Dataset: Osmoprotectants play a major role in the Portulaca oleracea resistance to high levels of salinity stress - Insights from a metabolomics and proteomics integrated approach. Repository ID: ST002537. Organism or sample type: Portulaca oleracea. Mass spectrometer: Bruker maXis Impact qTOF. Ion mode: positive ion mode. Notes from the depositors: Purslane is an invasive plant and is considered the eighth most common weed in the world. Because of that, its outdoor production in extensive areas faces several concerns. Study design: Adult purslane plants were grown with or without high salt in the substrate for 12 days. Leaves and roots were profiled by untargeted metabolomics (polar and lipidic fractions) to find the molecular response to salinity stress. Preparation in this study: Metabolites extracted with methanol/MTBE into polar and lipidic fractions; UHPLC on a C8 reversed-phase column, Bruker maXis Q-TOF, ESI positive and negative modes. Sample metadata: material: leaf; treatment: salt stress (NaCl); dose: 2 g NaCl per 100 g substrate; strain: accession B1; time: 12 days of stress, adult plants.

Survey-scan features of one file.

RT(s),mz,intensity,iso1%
192,791.506,1.9e3,-
192,744.551,1.6e3,-
193,770.575,2.5e3,43
194,775.531,4.0e3,-
194,810.604,2.0e3,50
194,490.473,4.0e3,-
195,788.622,1.6e3,-
195,803.553,3.6e3,-
196,820.525,1.7e3,-
196,796.592,1.4e4,56
197,801.547,2.2e4,55
197,817.521,1.2e4,43
197,425.399,1.7e3,-
197,915.599,3.9e3,60
197,465.390,3.2e3,-
197,443.409,2.3e3,48
198,910.644,2.4e3,57
199,466.393,1.7e3,-
205,718.532,3.0e3,-
205,732.552,1.6e3,53
205,751.542,1.6e3,-
206,936.660,1.8e3,72
206,469.364,1.8e3,-
206,941.615,3.2e3,58
207,770.568,2.0e3,-
209,417.370,4.0e3,26
209,429.372,3.7e3,-
209,738.503,2.2e3,-
210,716.521,1.6e4,44
210,454.320,3.8e3,-
210,416.364,5.8e3,-
211,415.357,2.9e3,-
211,455.323,2.0e3,37
213,651.437,1.6e3,-
213,916.524,2.1e3,-
214,780.550,7.5e3,51
214,758.568,1.1e5,50
214,796.523,1.8e3,-
215,848.537,1.8e3,51
218,742.536,3.8e3,47
218,778.551,2.6e3,-
220,962.676,3.7e3,89
220,967.630,5.9e3,65
220,807.568,2.2e3,-
222,784.583,6.6e4,51
222,777.547,4.6e3,-
222,793.521,2.3e3,-
223,772.590,2.2e3,68
224,806.565,4.3e3,-
225,746.567,1.8e3,-
230,819.536,3.1e3,66
230,803.562,6.9e3,58
230,931.504,2.8e3,41
231,945.476,2.6e3,90
231,798.607,3.6e3,66
232,907.519,3.0e4,71
232,906.511,6.7e3,-
232,929.501,6.7e3,75
232,974.499,1.6e3,64
235,421.401,1.9e3,-
238,445.367,7.1e3,-
239,429.372,4.5e4,-
239,431.387,4.3e4,30
239,430.379,4.0e4,-
239,881.733,2.7e3,83
240,469.339,6.9e3,42
240,452.362,5.3e3,-
240,453.367,4.1e3,33
240,446.370,2.8e3,-
240,468.336,1.2e4,-
240,897.707,1.6e3,90
242,633.526,1.7e3,-
242,772.583,2.8e3,-
242,734.568,2.2e3,-
243,471.794,2.0e3,-
244,838.635,7.4e3,56
245,816.653,5.3e3,56
245,943.632,1.5e3,-
246,653.452,4.2e3,56
247,718.536,4.1e3,52
247,637.478,3.3e3,-
247,632.523,3.0e3,-
247,854.610,2.2e3,74
247,518.503,5.0e3,43
251,760.584,8.1e4,46
251,782.565,5.2e3,48
252,918.540,1.9e3,-
252,297.878,1.5e3,-
253,310.912,1.8e3,-
256,969.646,2.4e3,62
261,779.562,2.1e3,-
262,744.552,4.4e3,60
264,445.367,2.7e3,-
266,786.599,5.5e4,48
266,944.555,1.6e3,51
269,808.580,3.6e3,-
270,789.608,2.2e3,-
271,809.582,2.5e3,-
273,852.652,1.6e3,-
273,533.410,2.2e3,47
